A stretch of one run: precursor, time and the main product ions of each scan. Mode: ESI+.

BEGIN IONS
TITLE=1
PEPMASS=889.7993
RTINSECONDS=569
147.0771 22
158.9607 19
189.1630 19
225.1531 19
257.2381 33
413.2610 18
449.2658 30
507.3974 19
513.2722 23
559.3215 20
573.1703 18
573.2361 19
653.7877 19
703.8809 20
754.5169 21
801.5591 20
839.5737 18
845.5329 100
846.5383 55
869.5804 19
885.5209 21
886.5490 22
END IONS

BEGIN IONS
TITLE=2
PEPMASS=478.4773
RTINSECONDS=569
133.0834 72
143.1106 88
145.0954 72
162.0512 92
195.1120 76
204.1028 80
206.1219 100
208.0389 92
209.0373 70
243.9449 88
276.8686 74
288.9394 90
352.2296 92
374.1521 74
400.3153 70
414.3093 78
441.2950 92
476.2919 60
END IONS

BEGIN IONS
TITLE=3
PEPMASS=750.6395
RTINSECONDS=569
133.0903 6
215.2127 5
232.9006 6
236.1580 7
268.9569 5
295.1483 7
297.1925 6
363.1347 5
476.0266 5
542.9356 5
591.3811 6
619.3971 5
694.3405 7
695.4786 6
709.3791 100
710.3842 36
710.5574 5
711.3776 71
712.3837 24
713.3872 10
729.3755 7
730.7733 6
END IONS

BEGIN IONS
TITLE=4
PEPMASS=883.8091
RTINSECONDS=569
119.0846 56
153.0502 58
226.9517 93
243.1376 94
245.2052 61
335.0777 80
380.2889 55
397.1249 58
397.2883 59
425.2657 66
426.2855 55
429.2697 87
437.2707 67
455.2568 60
622.2775 56
627.4503 61
783.4446 57
845.5236 65
850.5309 58
866.5196 57
867.5492 100
868.5397 62
END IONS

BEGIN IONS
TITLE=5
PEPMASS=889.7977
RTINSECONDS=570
173.0236 24
226.9547 17
292.3586 18
380.2732 17
400.9125 17
406.2407 19
419.2671 28
431.1673 23
434.8772 18
441.2655 26
442.1897 19
448.2500 24
455.2754 41
465.2396 18
475.2280 25
520.3464 17
791.4565 20
801.5567 18
845.5365 100
846.5280 42
886.5250 21
887.5249 32
END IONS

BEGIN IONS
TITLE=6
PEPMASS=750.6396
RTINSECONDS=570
226.9473 6
317.0410 7
385.2286 7
387.2268 6
447.9067 6
516.2153 7
573.2510 6
653.3041 7
654.8002 6
680.6039 7
682.3336 6
693.3599 6
695.3507 6
696.3812 6
709.3786 100
710.3829 61
711.3815 76
711.4686 6
711.5364 9
712.3858 28
728.8970 7
747.4390 7
END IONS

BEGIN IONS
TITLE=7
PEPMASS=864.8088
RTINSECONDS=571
139.1205 28
226.9492 40
255.2111 31
273.2182 100
315.2313 41
379.2630 53
409.2613 28
411.2987 31
426.2732 30
441.2606 81
442.2676 33
493.2983 29
530.3054 38
532.3124 62
533.3051 42
548.2973 54
574.3232 28
575.3242 30
593.3090 35
846.5166 29
847.5468 43
850.5394 75
END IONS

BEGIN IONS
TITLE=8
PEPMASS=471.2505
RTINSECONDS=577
76.0561 12
116.0505 48
130.0633 13
142.9624 15
172.1149 100
173.0726 14
173.1145 23
174.1201 24
191.0744 12
257.2249 13
282.9860 18
285.2968 14
288.0257 14
301.0937 14
337.8552 17
364.1158 13
434.7675 15
448.7896 17
454.2479 15
458.2514 12
469.2862 50
471.2505 14
END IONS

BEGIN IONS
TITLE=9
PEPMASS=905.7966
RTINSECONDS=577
132.0839 12
173.0910 10
226.9517 38
255.1994 12
297.2198 21
362.9132 18
430.9267 11
435.2518 23
436.2433 24
451.2503 15
469.3194 11
549.2754 13
556.8793 11
726.7629 13
727.8468 13
770.8422 12
781.6710 10
861.5233 100
862.5256 95
863.5314 18
902.4669 11
903.5635 22
END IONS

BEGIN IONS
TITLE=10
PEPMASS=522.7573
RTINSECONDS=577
134.9971 76
163.0728 62
218.1171 67
228.9507 62
235.1093 66
242.0270 79
259.0471 60
270.3214 97
271.3168 78
273.2205 72
284.2962 71
320.8596 67
449.2577 71
452.7352 71
455.1729 66
478.7764 64
519.3553 88
519.8179 100
520.5820 74
END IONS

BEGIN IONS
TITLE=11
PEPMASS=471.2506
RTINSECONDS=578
91.0671 14
116.0507 31
128.1420 11
132.9821 11
135.0020 10
137.1374 16
164.2033 13
172.1130 100
173.1172 27
174.1081 10
208.0787 12
222.0167 11
268.0254 18
286.0366 11
288.0374 22
299.0298 11
395.1614 19
397.1596 13
411.2562 11
428.2133 14
469.2896 78
471.2501 17
END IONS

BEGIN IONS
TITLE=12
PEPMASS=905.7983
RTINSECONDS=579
191.0638 12
221.0394 12
226.9491 42
232.2112 12
362.9215 15
435.2459 39
449.2625 18
451.2727 15
458.2993 11
470.2606 11
479.2381 12
498.8975 11
607.1363 11
831.5168 16
843.4970 15
861.5253 100
862.5320 58
863.5433 15
864.5266 15
890.5206 12
902.5917 13
903.5814 12
END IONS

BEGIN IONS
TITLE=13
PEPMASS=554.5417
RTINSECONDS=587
158.9654 51
174.1559 54
184.8884 66
205.1514 57
289.2298 68
294.9427 57
417.2339 65
418.9304 51
419.1340 66
420.8895 56
421.0018 52
438.2982 53
482.2103 49
498.1968 57
528.1635 54
543.3731 65
543.8824 51
551.3599 100
551.4120 53
552.3597 92
552.5735 57
552.8447 51
END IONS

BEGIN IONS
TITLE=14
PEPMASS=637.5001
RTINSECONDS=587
226.9546 35
274.1896 34
362.9256 78
407.2268 39
410.8693 37
423.2788 37
430.9176 72
473.2373 35
475.2188 41
476.2126 36
477.2291 43
503.2495 32
531.2363 37
532.2319 34
559.2710 100
560.2686 75
570.9089 35
578.2859 45
587.2612 55
588.2735 33
619.2901 40
635.3437 38
END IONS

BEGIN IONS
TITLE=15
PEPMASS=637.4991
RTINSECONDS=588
158.9607 29
226.9482 42
362.9234 28
363.9323 23
418.8775 17
459.2214 28
475.2213 16
488.2544 17
499.2130 17
500.2282 17
517.2188 22
549.2844 19
559.2701 100
560.2763 43
578.2922 17
587.2620 30
619.2937 40
621.2875 19
634.1640 22
634.3461 17
634.4589 17
635.4589 21
END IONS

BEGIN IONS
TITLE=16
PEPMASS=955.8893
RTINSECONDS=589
151.1098 27
165.0536 23
252.9737 34
273.2230 40
345.0403 28
447.2466 27
451.3406 25
548.3215 31
571.2703 23
609.3500 27
628.2469 23
683.2651 26
683.3109 100
684.3269 41
783.5436 23
817.4543 24
844.2719 23
899.4992 24
911.5105 62
912.5186 27
929.5294 38
930.5153 28
END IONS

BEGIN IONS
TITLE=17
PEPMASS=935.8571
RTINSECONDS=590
103.0731 17
136.1120 11
149.1377 11
219.1123 11
226.9490 25
273.2231 17
315.0607 12
569.2468 23
570.2614 16
571.2656 21
587.2659 28
588.2865 12
615.2916 18
617.3066 15
679.3534 12
812.3771 12
889.5216 100
890.5308 33
892.5281 16
898.4504 14
906.8420 15
933.5531 21
END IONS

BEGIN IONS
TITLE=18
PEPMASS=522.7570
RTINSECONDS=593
142.9390 53
166.0827 55
184.8960 56
223.0646 70
226.9485 51
232.1295 52
236.9257 62
270.3180 64
275.8857 60
312.2934 52
437.9359 62
438.1441 62
448.3063 56
453.2066 64
455.2760 63
487.2744 53
491.2662 63
491.3280 86
498.2767 68
503.3157 82
520.3503 100
521.1857 67
END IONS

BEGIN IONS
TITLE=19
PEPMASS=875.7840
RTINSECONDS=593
189.1135 58
225.1019 53
226.9525 52
242.9231 60
270.9768 49
274.2225 49
275.2284 49
294.9324 60
384.9118 62
399.8768 49
404.8418 53
413.2684 56
422.2397 60
430.9106 100
454.1559 51
471.1062 94
515.8078 51
778.5499 48
829.5303 51
848.5090 53
848.5578 52
862.5114 48
END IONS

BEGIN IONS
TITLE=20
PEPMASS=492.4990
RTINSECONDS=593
218.1163 100
219.1256 51
247.1653 60
267.1224 56
277.1132 61
293.1650 54
300.1855 60
339.2180 56
373.6975 86
379.2646 54
381.8108 57
395.1955 56
423.0905 54
448.2937 66
450.7362 87
455.3058 54
489.3365 57
489.8252 69
490.7989 60
END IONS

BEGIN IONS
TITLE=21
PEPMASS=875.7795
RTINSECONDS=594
184.0690 57
200.9467 64
255.2215 66
266.9631 61
273.2192 84
274.9677 59
294.9358 95
329.2367 69
330.2122 59
362.9294 62
430.8930 58
448.9637 61
455.2760 59
471.1087 100
472.1121 61
525.2637 59
537.3624 64
608.8735 57
708.3715 61
833.4688 82
847.5006 65
851.5256 76
END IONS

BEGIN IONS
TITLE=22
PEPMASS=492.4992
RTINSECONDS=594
167.0277 62
216.0977 55
218.1227 60
242.2816 54
323.1743 43
337.1506 60
353.9115 44
386.1815 60
395.1480 45
395.8207 74
421.2386 44
447.1653 58
447.2579 42
448.2220 52
455.3142 67
462.2449 57
489.3250 100
490.3550 42
490.8077 92
492.4976 42
END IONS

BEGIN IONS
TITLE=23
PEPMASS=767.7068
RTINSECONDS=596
219.1767 28
226.9456 73
227.9617 27
265.9689 27
330.2445 37
362.9225 38
413.2640 35
467.2535 30
470.2863 29
489.2461 100
490.2440 77
490.8734 35
498.9056 57
519.2853 73
520.2953 55
521.2943 45
566.8753 38
566.9170 31
619.3954 34
669.1738 28
727.9556 28
732.2728 33
END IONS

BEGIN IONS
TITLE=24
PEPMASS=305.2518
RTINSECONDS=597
121.0312 46
145.1142 36
221.9959 32
237.8605 31
256.7279 35
285.2705 32
299.0538 35
303.1018 24
303.1322 100
END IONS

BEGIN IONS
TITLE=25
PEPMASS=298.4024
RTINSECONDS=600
177.1118 67
184.8875 93
186.1861 100
204.0186 69
205.0858 87
213.1419 82
296.1595 73
END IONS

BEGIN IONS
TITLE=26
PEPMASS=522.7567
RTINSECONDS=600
184.8875 100
193.0133 45
193.1211 58
220.9389 53
296.2425 65
311.2920 47
313.1906 60
320.8554 44
325.1552 46
388.8570 52
429.8827 41
453.8633 41
455.3184 54
457.8425 60
462.4406 54
485.1245 46
485.7952 46
501.2167 54
503.3170 55
519.3566 42
520.2775 65
520.8087 58
END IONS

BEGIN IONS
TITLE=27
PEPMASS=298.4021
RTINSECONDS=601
158.9605 69
163.9970 78
184.8946 59
188.0834 73
190.0231 69
195.1368 55
220.9391 66
235.1192 67
252.8707 100
273.1331 58
283.1643 66
284.1764 72
293.9322 61
296.7258 59
END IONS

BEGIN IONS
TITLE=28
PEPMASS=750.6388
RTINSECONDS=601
693.3493 7
694.3411 5
695.3467 5
709.3789 100
710.3847 51
711.3808 49
712.3805 18
713.3878 6
END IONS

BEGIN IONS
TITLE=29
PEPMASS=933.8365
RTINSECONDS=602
189.0481 39
226.9547 73
228.9577 42
273.2288 55
275.1958 44
351.0692 47
362.9227 55
421.2433 43
434.8939 49
447.2566 100
466.2561 48
524.8223 45
525.8621 42
545.2189 53
634.8883 46
683.1084 43
722.2993 41
770.8531 44
865.6280 56
867.7213 43
869.8326 44
889.4186 49
END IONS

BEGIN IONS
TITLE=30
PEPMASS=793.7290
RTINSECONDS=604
189.0808 13
208.1320 16
214.1688 19
226.9504 23
243.0878 13
252.8694 13
276.2133 19
321.8704 15
333.2448 28
393.2010 16
405.3548 14
420.2717 16
425.3449 14
442.3319 14
479.3052 15
517.2747 100
518.2636 29
518.9221 14
663.4617 15
711.3759 14
731.3915 15
757.0212 20
END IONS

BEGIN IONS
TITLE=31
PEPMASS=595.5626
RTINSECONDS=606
122.9211 32
137.1421 36
149.0598 39
201.1018 32
226.9476 32
243.1433 44
254.8886 37
259.1151 41
264.0968 39
283.2746 34
290.9615 43
294.9289 47
311.2920 41
313.2610 44
344.8961 39
346.7906 35
362.9293 32
395.2706 43
430.9147 47
525.2932 100
528.9135 33
561.4824 46
END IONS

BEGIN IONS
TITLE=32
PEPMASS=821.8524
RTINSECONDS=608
158.9622 56
216.9350 47
226.9500 62
229.1380 49
230.0878 47
262.9599 45
268.9531 43
341.0344 43
373.9552 54
430.9242 50
455.3100 41
465.2275 49
499.3166 46
566.8939 50
605.8986 46
620.9221 49
715.3738 45
802.0310 46
817.9946 47
818.5177 100
819.4046 48
819.5192 95
END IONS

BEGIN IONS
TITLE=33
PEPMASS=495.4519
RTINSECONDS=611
158.9624 58
213.0204 24
219.9320 28
220.0648 22
226.9515 100
227.9563 25
231.9936 25
253.1418 30
318.9821 34
360.1380 23
429.9455 30
430.9310 25
455.1410 25
460.2876 27
480.5828 30
481.2416 25
486.3797 30
492.2202 29
492.2997 27
492.8163 26
493.6603 25
495.4524 46
END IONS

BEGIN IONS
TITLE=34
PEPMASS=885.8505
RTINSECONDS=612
413.2646 37
414.2639 10
494.5650 10
495.2991 100
496.3015 33
497.3026 12
END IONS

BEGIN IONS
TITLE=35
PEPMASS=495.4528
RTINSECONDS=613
103.0551 11
173.0947 11
226.9501 100
268.2856 17
270.9516 12
276.9651 13
291.2342 15
352.9140 12
356.8948 15
362.9284 18
410.1531 11
414.2785 13
415.2786 11
424.2510 14
430.9370 15
447.1964 14
455.3116 11
456.3167 17
491.1092 14
492.2961 14
493.2742 13
493.7805 19
END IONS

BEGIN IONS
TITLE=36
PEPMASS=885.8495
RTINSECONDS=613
135.0026 4
158.9597 4
226.9501 6
301.1508 8
370.7429 5
389.2715 5
390.2641 4
410.4626 5
413.2653 23
414.2726 12
444.8683 4
494.0547 6
494.5645 13
495.3017 100
495.5525 9
495.5826 6
496.3035 48
497.3099 10
547.1172 4
616.9592 4
748.2678 5
815.5353 7
END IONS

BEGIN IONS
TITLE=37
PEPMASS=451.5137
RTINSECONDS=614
141.1277 6
188.0866 7
210.1293 10
211.1024 6
253.1833 6
317.9243 6
328.2060 6
335.2472 7
389.2268 6
411.2479 15
413.2666 100
414.2698 38
424.2180 6
445.4600 6
448.4593 6
448.7627 6
449.2813 6
449.4458 6
END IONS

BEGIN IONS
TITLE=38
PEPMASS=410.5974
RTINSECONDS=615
109.0981 100
150.0287 42
158.1891 43
189.0128 28
199.1518 36
214.2595 32
234.8666 46
248.7954 29
272.9595 44
297.2272 29
301.1439 44
371.1745 47
393.3691 56
397.2880 30
END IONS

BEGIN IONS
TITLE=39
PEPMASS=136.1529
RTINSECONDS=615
81.8963 16
106.0612 28
107.0732 12
120.0791 37
121.0862 100
122.0840 18
134.0989 16
END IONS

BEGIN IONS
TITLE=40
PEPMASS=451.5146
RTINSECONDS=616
85.0741 44
107.9620 39
139.9883 38
149.0189 32
152.0411 41
240.9369 35
250.1687 38
307.7643 41
317.9490 34
320.8721 52
349.1931 30
365.1132 33
366.1556 49
371.1757 41
381.3046 31
382.3018 41
413.2704 100
414.2692 34
448.3833 41
449.2034 26
449.2686 33
END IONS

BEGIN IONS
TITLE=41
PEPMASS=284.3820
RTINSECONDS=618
97.0962 63
110.1063 74
129.9870 63
136.0102 60
201.0434 57
205.0468 65
216.9330 86
240.2983 61
241.1720 81
245.1153 64
265.0527 63
265.2576 51
266.2879 100
282.1718 50
282.2754 71
END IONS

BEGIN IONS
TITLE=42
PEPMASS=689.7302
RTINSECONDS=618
157.0851 31
185.0104 26
213.0760 25
217.1059 38
226.9549 27
256.2830 28
311.2933 26
378.2747 27
439.1543 33
471.7958 30
542.3528 37
555.3534 28
593.3630 30
660.3788 37
684.7231 33
685.4262 35
686.4468 54
687.3242 25
687.3948 100
687.4623 41
687.5480 52
687.6054 25
END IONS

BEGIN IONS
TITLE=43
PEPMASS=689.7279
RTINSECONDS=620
133.0860 100
157.1000 74
183.0669 68
226.9491 67
270.9811 64
273.0781 76
301.2096 61
328.2711 61
365.1820 65
430.9076 65
455.2055 64
540.8848 61
544.5978 61
552.9973 61
597.4120 79
618.4578 73
686.4454 64
686.5099 61
686.5778 67
687.3523 70
687.4279 65
687.5004 73
END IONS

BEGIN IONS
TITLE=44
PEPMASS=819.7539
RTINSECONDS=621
158.9646 28
187.1575 19
207.1436 16
226.9483 38
315.1142 16
333.2347 23
362.9291 17
413.2716 26
417.1505 17
427.2795 27
517.2745 100
518.2771 62
523.3273 16
543.2976 67
544.3029 17
565.8690 18
688.4880 17
815.5180 27
816.5341 52
816.6225 18
817.4482 20
817.5330 36
END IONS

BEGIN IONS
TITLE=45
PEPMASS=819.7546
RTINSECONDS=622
158.9652 18
158.9908 19
162.1322 17
178.1146 19
215.1193 21
226.9502 18
270.9745 17
294.9295 18
310.0021 17
361.1884 17
406.9671 18
413.2732 18
517.2812 100
542.6529 18
543.2958 28
544.2810 29
657.4589 24
773.4520 16
815.4997 30
816.5178 77
817.5272 42
817.6149 18
END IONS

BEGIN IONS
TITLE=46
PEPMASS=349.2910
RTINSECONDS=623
129.9505 48
140.1035 41
158.9607 44
159.9632 45
270.3259 45
281.0026 46
330.1261 53
347.1249 47
347.1807 74
347.2139 100
347.7183 46
END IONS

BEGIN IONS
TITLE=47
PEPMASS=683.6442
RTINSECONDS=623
129.9890 51
158.9657 52
200.9527 52
217.1084 55
226.9511 63
255.2324 43
301.2125 43
341.2923 51
348.1934 51
409.1537 50
415.2049 50
430.9156 57
467.1731 45
478.5262 43
522.6004 61
645.4757 65
652.3995 46
660.8121 57
676.6132 45
680.4278 63
681.3312 100
683.6416 51
END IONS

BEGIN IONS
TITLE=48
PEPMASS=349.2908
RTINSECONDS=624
191.1659 63
265.9597 79
270.8002 67
278.1744 100
318.1579 63
347.1807 79
347.2136 91
347.2556 49
END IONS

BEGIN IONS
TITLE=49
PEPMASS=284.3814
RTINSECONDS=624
159.1513 98
174.9868 100
241.7680 100
242.0713 87
267.2853 94
282.2846 67
END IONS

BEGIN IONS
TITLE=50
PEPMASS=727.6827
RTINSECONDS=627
200.9500 59
216.9293 59
226.9480 61
227.9620 57
240.8931 53
252.8753 76
259.9455 57
324.9475 78
368.9816 63
387.1325 57
397.2275 54
439.3029 59
441.2610 62
457.3420 63
480.8832 59
685.4385 78
706.1072 57
724.4446 57
725.3997 89
725.4485 100
725.5375 79
725.5965 58
END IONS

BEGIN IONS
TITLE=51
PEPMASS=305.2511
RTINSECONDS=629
288.8920 38
294.8099 38
303.1046 37
303.1367 100
303.2256 40
END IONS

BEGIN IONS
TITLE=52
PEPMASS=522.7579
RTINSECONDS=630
148.0657 62
184.8908 89
187.0617 60
189.0946 59
239.1671 57
252.8731 50
254.1400 62
257.1176 49
269.1331 50
284.2807 56
372.2379 50
388.8474 100
406.8387 66
423.6562 61
426.9471 55
452.2252 57
460.2406 66
486.2963 51
491.7832 66
514.9641 55
520.3375 52
520.5704 54
END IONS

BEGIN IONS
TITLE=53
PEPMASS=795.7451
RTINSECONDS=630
123.1133 29
162.1120 25
183.0638 24
226.9520 54
227.0709 26
243.0755 25
253.8736 24
272.1281 27
333.9475 24
391.1601 25
472.2141 24
497.2965 28
517.2742 60
518.2797 40
519.2923 55
524.8452 25
592.8137 46
662.8135 25
688.7940 24
727.4710 25
791.5800 25
793.5413 100
END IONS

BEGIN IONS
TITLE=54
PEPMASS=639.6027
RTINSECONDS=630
90.9762 70
129.9868 70
162.9059 65
164.1297 98
175.0317 71
226.9548 67
259.2149 65
272.1774 80
284.2743 72
284.8614 78
287.1448 61
391.1995 62
428.2802 62
433.8572 68
437.1958 72
472.8931 62
553.2947 62
567.3308 70
569.3213 100
607.8244 77
612.7299 77
637.3553 67
END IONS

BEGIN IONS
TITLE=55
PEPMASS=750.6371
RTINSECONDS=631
695.3423 7
709.3792 100
710.3820 39
711.3788 59
712.3803 24
713.3855 5
END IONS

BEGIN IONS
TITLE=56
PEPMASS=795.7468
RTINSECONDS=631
122.1065 31
131.0962 36
158.9607 46
162.1323 29
165.0079 31
226.9522 44
320.8604 28
333.2385 28
364.9457 31
393.3055 38
517.2804 100
519.2933 80
519.3488 33
520.2998 31
595.8705 36
630.8293 33
634.8787 28
660.8078 35
712.3856 33
731.4246 30
792.5450 53
793.5465 53
END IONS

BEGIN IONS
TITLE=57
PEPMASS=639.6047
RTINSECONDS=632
158.9733 82
184.8883 68
226.9494 79
245.1336 71
269.1496 59
283.2623 100
294.9502 68
328.1228 73
362.9150 88
379.9128 70
502.9478 70
504.9171 64
566.8951 68
569.3212 79
586.3116 64
601.2007 62
621.6674 64
636.3965 88
636.4589 62
637.3864 83
637.4310 74
637.4716 70
END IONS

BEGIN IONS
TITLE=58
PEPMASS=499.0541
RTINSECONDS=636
90.9725 7
158.9626 17
226.9510 100
285.0330 7
294.9460 10
306.8992 7
320.8578 10
329.1582 8
333.1084 7
341.3294 7
352.8015 8
362.9268 35
374.3526 9
375.0883 8
430.9109 12
455.3091 23
457.1259 10
457.2408 7
458.9442 15
462.8742 7
467.3240 7
497.3023 12
END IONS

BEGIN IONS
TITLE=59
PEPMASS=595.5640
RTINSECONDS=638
109.1186 43
173.0786 35
184.8915 43
210.1146 35
214.1078 37
226.9504 100
240.9984 44
252.8759 36
255.2482 35
261.1437 40
264.2681 45
283.2718 38
294.9602 38
316.9596 34
320.9502 42
340.3539 35
362.9237 53
463.0715 37
499.8599 39
525.2842 54
576.5769 77
593.3228 36
END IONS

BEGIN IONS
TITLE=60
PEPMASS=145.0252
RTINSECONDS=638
53.9528 4
97.0626 5
103.9542 86
105.9528 13
121.9646 72
123.9623 17
131.9604 100
132.9632 5
133.9585 35
END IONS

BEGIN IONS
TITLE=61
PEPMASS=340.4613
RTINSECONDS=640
88.0738 100
112.1218 63
135.0025 64
162.9899 60
203.0626 83
203.1250 66
227.1371 67
271.1282 54
274.1475 66
295.9866 63
309.0956 67
END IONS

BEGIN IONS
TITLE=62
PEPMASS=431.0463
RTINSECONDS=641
90.9764 9
133.0836 7
158.9621 21
187.1545 7
212.2518 7
218.8654 7
221.1409 9
226.9511 100
239.1367 7
252.8700 8
254.8800 8
311.2915 13
320.8696 8
346.1363 7
365.0972 8
374.2566 7
375.2118 9
415.2622 7
416.2672 10
429.1749 7
429.2761 9
429.3224 20
END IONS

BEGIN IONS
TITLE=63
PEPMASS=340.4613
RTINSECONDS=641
131.0326 77
133.0928 98
168.0146 72
182.8972 65
195.1039 72
237.1684 72
251.9311 68
284.9257 82
295.1658 82
302.2878 98
327.1687 61
327.1975 81
333.1376 100
END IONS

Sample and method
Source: Cyanobacteria
Instrument: maXis
Preparation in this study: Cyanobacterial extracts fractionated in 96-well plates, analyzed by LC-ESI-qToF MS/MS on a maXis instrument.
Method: LC-ESI-qToF MS/MS, maXis
Project: Cyanobacteria
Repository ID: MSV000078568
